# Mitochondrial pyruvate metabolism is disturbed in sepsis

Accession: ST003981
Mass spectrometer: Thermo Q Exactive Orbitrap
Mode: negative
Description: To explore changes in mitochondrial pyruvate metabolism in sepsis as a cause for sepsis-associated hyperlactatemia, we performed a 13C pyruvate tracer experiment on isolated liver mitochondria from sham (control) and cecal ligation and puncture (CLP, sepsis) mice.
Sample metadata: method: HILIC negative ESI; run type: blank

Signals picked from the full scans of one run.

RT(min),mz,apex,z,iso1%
30.46,414.332,3.2e5,-,-
30.47,427.317,5.5e6,1,22
30.47,353.315,5.6e5,-,-
30.47,512.480,5.5e5,-,-
30.47,285.242,3.7e5,-,-
30.48,286.238,7.0e5,-,-
30.48,575.239,6.1e5,-,-
30.49,99.009,8.8e5,-,-
30.49,417.323,6.6e5,-,-
30.49,417.304,4.1e5,-,-
30.50,413.337,1.4e6,-,-
30.50,248.201,1.0e6,-,-
30.50,212.070,4.9e5,-,-
30.50,212.080,4.6e5,-,-
30.51,283.238,4.4e6,1,18
30.51,159.122,8.4e5,-,-
30.51,213.074,4.7e5,-,-
30.51,335.269,4.5e5,-,-
30.52,413.373,6.1e6,1,25
30.52,393.293,8.5e5,-,-
30.52,430.328,3.5e5,-,-
30.52,100.077,3.5e5,-,-
30.53,254.363,5.4e5,-,-
30.54,240.233,1.3e6,-,-
30.54,556.470,1.2e6,-,-
30.54,745.648,7.1e5,1,47
30.54,403.295,4.4e5,-,-
30.54,313.237,4.2e5,-,-
30.54,391.300,3.5e5,-,-
30.55,501.354,8.0e5,-,-
30.55,314.391,7.7e5,-,-
30.55,334.237,4.3e5,-,-
30.55,495.380,3.3e5,-,-
30.56,252.358,3.0e6,-,-
30.56,509.749,3.7e5,-,-
30.56,497.359,3.3e5,-,-
30.57,586.646,2.8e6,1,34
30.57,336.372,9.1e5,-,-
30.57,600.661,7.0e5,-,-
30.57,392.276,5.4e5,-,-
